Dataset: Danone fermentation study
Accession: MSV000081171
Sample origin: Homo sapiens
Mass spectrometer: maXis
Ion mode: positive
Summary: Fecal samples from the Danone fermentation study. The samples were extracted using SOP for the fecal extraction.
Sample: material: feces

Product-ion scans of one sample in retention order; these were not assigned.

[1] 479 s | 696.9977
**top [over 70%]** 233.1702	697.0021
**high [30 to 70%]** 81.0331	99.0813	117.0867	175.1326	186.1222	244.1673	262.1899	291.2195	337.1076	564.3848	688.4893	688.9662

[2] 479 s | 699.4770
**top [over 70%]** 699.4795
**mid [10 to 30%]** 696.9995	697.4988
**low [up to 10%]** 117.0917	175.1342	176.1417	186.1237	215.1453	233.1765	244.1626	273.1915	563.3723	688.4954	696.9106

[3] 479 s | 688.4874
**top [over 70%]** 117.0923	175.1350	186.1224	215.1462
**mid [10 to 30%]** 81.0293	115.0737	233.1724	244.1633	273.1796	389.2520	480.2757	505.3372	563.3694	679.4545

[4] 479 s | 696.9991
**top [over 70%]** 117.0916
**high [30 to 70%]** 175.1331	186.1252	244.1643	696.9969
**mid [10 to 30%]** 101.0952	215.1464	233.1673	302.7151	313.1982	389.2529	447.2806	545.3703	694.5149

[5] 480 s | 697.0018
**top [over 70%]** 175.1345	697.0010
**high [30 to 70%]** 117.0901	215.1475	244.1658	273.1870
**mid [10 to 30%]** 118.0929	186.1226	233.1748	331.2053	505.3387	688.4835	688.9760	694.5328

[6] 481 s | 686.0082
**top [over 70%]** 117.0896	186.1242	244.1639
**high [30 to 70%]** 81.0307	175.1327	215.1473	233.1797	291.2242	331.2065	389.2562
**mid [10 to 30%]** 99.0816	157.1008	447.2921	563.3750

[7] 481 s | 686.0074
**top [over 70%]** 117.0923	175.1327	186.1240	215.1476
**high [30 to 70%]** 81.0294	233.1714	244.1642	273.1881
**mid [10 to 30%]** 159.1361	291.2153	302.2048	389.2514	505.3333	564.3736

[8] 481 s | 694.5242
**top [over 70%]** 117.0903
**high [30 to 70%]** 175.1297	186.1219	215.1456	233.1702	244.1725	389.2503	447.2878	505.3337	621.4257	679.4631	688.4974	688.9986	691.4423

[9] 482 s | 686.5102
**top [over 70%]** 117.0910	175.1316	186.1267	215.1438
**high [30 to 70%]** 99.0797	233.1774	273.1917	302.2077	389.2480	447.2865	563.3766
**mid [10 to 30%]** 115.0748	244.1650	505.3436

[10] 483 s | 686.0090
**top [over 70%]** 117.0901	186.1236
**high [30 to 70%]** 99.0805	157.1084	175.1342	215.1439	233.1758	244.1649	273.1887	389.2519	447.2907	505.3383	563.3730	621.4146

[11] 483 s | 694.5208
**top [over 70%]** 117.0894	175.1301	389.2487	505.3369	691.4615
**high [30 to 70%]** 87.0459	99.0811	186.1226	273.1880	291.2278	302.2067	447.2932	545.3696	621.4328

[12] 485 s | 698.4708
**top [over 70%]** 698.4701
**high [30 to 70%]** 115.0776	117.0917	186.1229
**mid [10 to 30%]** 99.0805	173.1205	215.1469	244.1678	273.1843	447.2978	506.3334	679.4857	695.4774	696.5100

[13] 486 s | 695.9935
**top [over 70%]** 693.4615	694.4628
**high [30 to 70%]** 101.0969	117.0888	214.1378	215.1449	244.1691	273.1900	322.0525	445.2816	503.3250	692.9056	693.5208	695.9896

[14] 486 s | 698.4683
**top [over 70%]** 698.4715
**mid [10 to 30%]** 695.9907
**low [up to 10%]** 81.0329	99.0791	185.1141	243.1629	244.1698	247.8271	337.1171	447.2954	620.4134	688.4879	695.4658	696.4946

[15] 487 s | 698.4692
**top [over 70%]** 698.4714
**mid [10 to 30%]** 117.0927	243.1613	384.3320	401.3549	695.4523	695.9918	696.5035
**low [up to 10%]** 115.0755	175.1371	302.1778	309.2840	338.1102	695.5555

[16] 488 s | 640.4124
**top [over 70%]** 640.4085
**mid [10 to 30%]** 87.0428	203.1228	309.2737	310.2849	325.2041	337.1091	637.3794	637.5422	637.6012	637.9301	638.4254	638.5526	638.6071

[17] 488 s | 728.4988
**top [over 70%]** 728.5003
**mid [10 to 30%]** 726.0228	726.5201
**low [up to 10%]** 133.0882	186.1252	273.1888	291.1542	717.4764	724.4670	724.6077	724.9667	725.4897	725.6125	725.9631

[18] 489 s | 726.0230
**top [over 70%]** 723.6044
**high [30 to 70%]** 117.0913	726.0204
**mid [10 to 30%]** 115.0748	175.1315	722.4837	723.3878	723.4834	724.4102	724.4751
**low [up to 10%]** 99.0817	447.3001	621.3089	724.0764

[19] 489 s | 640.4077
**top [over 70%]** 640.4129
**high [30 to 70%]** 283.2586	637.5441	638.4144
**mid [10 to 30%]** 87.0439	284.2651	309.2794	310.2820	337.1093	637.3838	637.4501	637.5998	637.9272	638.5441

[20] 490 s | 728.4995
**top [over 70%]** 728.4976
**mid [10 to 30%]** 215.1464	726.0219	726.5229
**low [up to 10%]** 81.0331	117.0896	175.1337	233.1769	273.1919	302.2102	717.5109	718.0220	724.9767	725.4889

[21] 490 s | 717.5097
**top [over 70%]** 117.0910
**high [30 to 70%]** 81.0307	175.1331	186.1269	233.1711	244.1655
**mid [10 to 30%]** 99.0794	206.1417	215.1512	234.1785	270.7049	621.4106	680.4658	715.5398

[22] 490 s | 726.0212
**top [over 70%]** 723.3943	723.6036
**high [30 to 70%]** 175.1321	429.2887	447.2879	723.4756	724.4605	726.0204
**mid [10 to 30%]** 117.0881	233.1752	244.1653	389.7599	621.3254	724.3969

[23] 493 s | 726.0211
**top [over 70%]** 726.0264
**high [30 to 70%]** 117.0908	723.3922	724.4754
**mid [10 to 30%]** 81.0310	99.0810	101.0975	175.1323	186.1237	215.1460	233.1733	273.1908	563.3838	723.4861

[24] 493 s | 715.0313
**top [over 70%]** 117.0913	186.1225
**high [30 to 70%]** 81.0318	157.1225	175.1350	215.1458	233.1762	244.1688	273.1872	302.2081	447.2982	563.3734	621.4161	679.4603

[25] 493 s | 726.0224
**top [over 70%]** 175.1344	726.0222
**high [30 to 70%]** 117.0905	717.5074	723.3971	724.4708
**mid [10 to 30%]** 186.1266	215.1456	233.1749	244.1655	273.1852	389.2491	563.3759	718.0200

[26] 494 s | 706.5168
**top [over 70%]** 117.0924	175.1326	233.1757
**high [30 to 70%]** 99.0805	108.0856	115.0765	137.1074	157.1218	204.1557	365.1378	703.4614	703.6350
**mid [10 to 30%]** 349.2632	703.5507

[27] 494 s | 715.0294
**top [over 70%]** 117.0922
**high [30 to 70%]** 186.1241	215.1423	244.1684	273.1855	302.2107	389.2483	447.2957	505.3339	563.3655	621.4189
**mid [10 to 30%]** 99.0805	175.1348	694.5759

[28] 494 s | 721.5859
**top [over 70%]** 117.0901
**high [30 to 70%]** 157.1071	175.1311	186.1266	215.1459	233.1743	244.1653	273.1913	389.2497	447.2904	505.3352	563.3771	621.4210	721.5870

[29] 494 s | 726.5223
**top [over 70%]** 726.5226
**high [30 to 70%]** 117.0922	175.1326	186.1242	505.3376	621.4153	723.3879	724.4705	724.9691
**mid [10 to 30%]** 233.1774	331.2083	389.2538	447.2948	717.5094

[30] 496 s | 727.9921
**top [over 70%]** 727.9977
**high [30 to 70%]** 726.0200
**mid [10 to 30%]** 115.0742	117.0913	175.1333	186.1230	233.1763	244.1618	389.2535	717.5016	724.4706	724.9817	725.0176	725.4674

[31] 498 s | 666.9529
**top [over 70%]** 87.0439
**high [30 to 70%]** 117.0906	310.2863	599.4180	663.5434	663.6192	664.4746	664.5602	666.9534
**mid [10 to 30%]** 145.0876	200.1304	366.1370	663.4865	664.6207

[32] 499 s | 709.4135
**top [over 70%]** 709.4156
**mid [10 to 30%]** 365.1370	707.3962
**low [up to 10%]** 117.0911	157.1236	175.1363	233.1783	291.2126	338.1083	597.2967	653.3544	692.5601	694.5709	707.4848

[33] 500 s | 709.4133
**top [over 70%]** 709.4133
**high [30 to 70%]** 707.4009
**mid [10 to 30%]** 365.1376	694.5781
**low [up to 10%]** 117.0902	175.1312	579.2794	651.3362	652.3434	655.0342	692.5729	695.5806	707.4700	707.5684

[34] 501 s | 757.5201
**top [over 70%]** 757.5179
**mid [10 to 30%]** 755.0399	755.5420
**low [up to 10%]** 117.0897	175.1362	184.0723	186.1269	244.1682	273.1889	291.2149	331.2193	447.3033	505.3339	747.5497

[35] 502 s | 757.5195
**top [over 70%]** 757.5202
**mid [10 to 30%]** 755.0432	755.5458
**low [up to 10%]** 99.0787	117.0907	175.1320	215.1464	273.1901	302.2081	389.2527	447.2959	505.3321	563.3797	754.5058

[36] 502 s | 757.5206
**top [over 70%]** 757.5200
**mid [10 to 30%]** 755.0475	755.5422
**low [up to 10%]** 117.0914	175.1353	215.1474	244.1674	273.1877	302.2123	389.2649	447.2963	679.4581	746.5295	747.0229

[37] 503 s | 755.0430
**top [over 70%]** 755.0394
**high [30 to 70%]** 117.0912	175.1344
**mid [10 to 30%]** 99.0804	186.1236	215.1487	233.1713	244.1677	291.2150	365.1436	447.2947	505.3378	737.5041	753.4910

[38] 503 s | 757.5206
**top [over 70%]** 757.5210
**mid [10 to 30%]** 755.0430	755.5451
**low [up to 10%]** 117.0906	175.1312	186.1246	244.1665	273.1897	331.2294	447.2969	505.3369	563.3743	746.5347	747.0303

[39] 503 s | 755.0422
**top [over 70%]** 755.0399
**mid [10 to 30%]** 117.0909	175.1330	186.1246	215.1466	233.1766	244.1653	273.1887	302.2122	389.2569	447.3007	505.3370	563.3800	752.5721

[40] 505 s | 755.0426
**top [over 70%]** 755.0436
**mid [10 to 30%]** 117.0926	175.1320	186.1240	233.1747	244.1655	273.1896	302.2080	389.2525	447.2968	505.3389	563.3737	621.4214	747.0320

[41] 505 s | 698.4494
**top [over 70%]** 698.4496
**high [30 to 70%]** 695.9666	696.4755
**mid [10 to 30%]** 87.0432	203.1302
**low [up to 10%]** 81.0406	145.0885	161.1382	200.1213	227.1295	229.1435	233.1654	287.1796	695.5787

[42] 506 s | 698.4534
**top [over 70%]** 698.4537
**high [30 to 70%]** 695.9703	696.4743
**mid [10 to 30%]** 87.0440	200.1235	203.1290
**low [up to 10%]** 115.0746	184.0805	229.1418	345.2341	417.2476	533.3268	695.5846	696.9105

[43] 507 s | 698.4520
**top [over 70%]** 698.4533
**high [30 to 70%]** 695.9758
**mid [10 to 30%]** 87.0447	696.4772
**low [up to 10%]** 88.0466	117.0889	203.1263	204.1342	229.1448	258.1660	677.5883	695.5569	696.3857	696.5898

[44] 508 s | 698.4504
**top [over 70%]** 698.4529
**mid [10 to 30%]** 87.0447	695.9723	696.4770
**low [up to 10%]** 81.0303	184.0747	200.1206	203.1311	229.1374	258.1621	287.1869	675.4448	695.4581	695.5609

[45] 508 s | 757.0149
**top [over 70%]** 757.0129
**high [30 to 70%]** 755.0412
**mid [10 to 30%]** 117.0937	186.1266	389.2441	447.2927	505.3329	737.5002	754.0492	754.5403
**low [up to 10%]** 175.1324	302.2131	563.3788	621.4171

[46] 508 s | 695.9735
**top [over 70%]** 87.0440	695.9749
**high [30 to 70%]** 200.1204	693.5104
**mid [10 to 30%]** 81.0223	101.0553	145.0856	417.2496	693.9995
**low [up to 10%]** 229.1373	339.1868	567.3620	692.4634	694.4505

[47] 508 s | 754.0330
**top [over 70%]** 389.2536	445.2868	447.2863	754.0410
**high [30 to 70%]** 87.0478	99.0807	117.0931	184.0746	255.1521	273.1876	360.2437	387.2306	505.3438	746.5199

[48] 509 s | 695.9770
**top [over 70%]** 87.0439	695.9769
**high [30 to 70%]** 693.5096
**mid [10 to 30%]** 101.0617	147.1018	162.9022	200.1102	258.1602	375.2496	591.3151	623.4427	675.4709	692.4757	693.4505

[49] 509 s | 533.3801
**top [over 70%]** 533.3806
**mid [10 to 30%]** 282.2793	531.3865
**low [up to 10%]** 119.0827	149.0582	154.0556	178.9985	219.0531	281.2967	299.2830	363.1682	379.9979	530.8436	531.3271

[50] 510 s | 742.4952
**top [over 70%]** 742.5003
**high [30 to 70%]** 740.0221	740.5187
**mid [10 to 30%]** 81.0296	101.0936	117.0929	214.1384	244.1653	272.1859	418.2964	447.2831	719.5056	738.5267	739.6187

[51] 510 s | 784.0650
**top [over 70%]** 117.0897	184.0742	784.0734
**high [30 to 70%]** 175.1345	215.1498	244.1678	447.2864	780.5142	781.5477	781.5829	782.5249
**mid [10 to 30%]** 203.1326	776.0483	781.0455

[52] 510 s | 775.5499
**top [over 70%]** 117.0928	175.1362
**high [30 to 70%]** 184.0750	233.1749	244.1662
**mid [10 to 30%]** 81.0325	186.1197	215.1451	273.1869	291.2195	302.2092	302.7161	447.3014	772.6022

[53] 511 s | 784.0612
**top [over 70%]** 117.0906	184.0744	784.0645
**high [30 to 70%]** 175.1335	781.5739
**mid [10 to 30%]** 101.0940	215.1447	233.1741	337.1069	389.2528	621.4180	679.4583	780.4564	782.5191

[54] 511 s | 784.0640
**top [over 70%]** 784.0674
**high [30 to 70%]** 175.1333	184.0708
**mid [10 to 30%]** 117.0917	186.1220	215.1463	233.1767	273.1911	331.2065	429.2787	447.2927	621.4144	776.0548	781.6041

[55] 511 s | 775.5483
**top [over 70%]** 117.0908	175.1337
**high [30 to 70%]** 215.1457	233.1741
**mid [10 to 30%]** 99.0798	159.1395	184.0728	186.1239	244.1702	273.1893	302.2086	447.2935	563.3760	773.6006

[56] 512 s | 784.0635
**top [over 70%]** 784.0646
**high [30 to 70%]** 117.0910	175.1315
**mid [10 to 30%]** 157.1229	184.0740	215.1486	234.1769	244.1656	260.2410	273.1886	447.2966	621.4261	775.5493	781.5831

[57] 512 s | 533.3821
**top [over 70%]** 533.3804
**mid [10 to 30%]** 282.2788	531.3800
**low [up to 10%]** 81.0362	97.1005	108.0541	123.0525	244.1633	262.1169	267.1180	402.9329	443.3605	459.3110	531.4861

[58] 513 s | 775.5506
**top [over 70%]** 117.0908
**high [30 to 70%]** 175.1328	186.1238	215.1456	233.1743	244.1653	273.1875
**mid [10 to 30%]** 99.0803	101.0959	291.2157	302.2095	331.2258	447.2910	621.4134

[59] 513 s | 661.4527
**top [over 70%]** 661.4506
**high [30 to 70%]** 309.2821
**mid [10 to 30%]** 658.9728	659.4821
**low [up to 10%]** 80.9488	81.0313	81.0710	99.0817	108.0905	206.1378	293.2053	295.1987	310.2846	337.1043

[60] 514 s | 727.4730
**top [over 70%]** 727.4736
**high [30 to 70%]** 724.9933
**mid [10 to 30%]** 87.0431	725.4993
**low [up to 10%]** 81.0327	117.0923	175.1333	200.1232	224.1679	229.1406	704.4628	724.5886	725.4247	725.5705
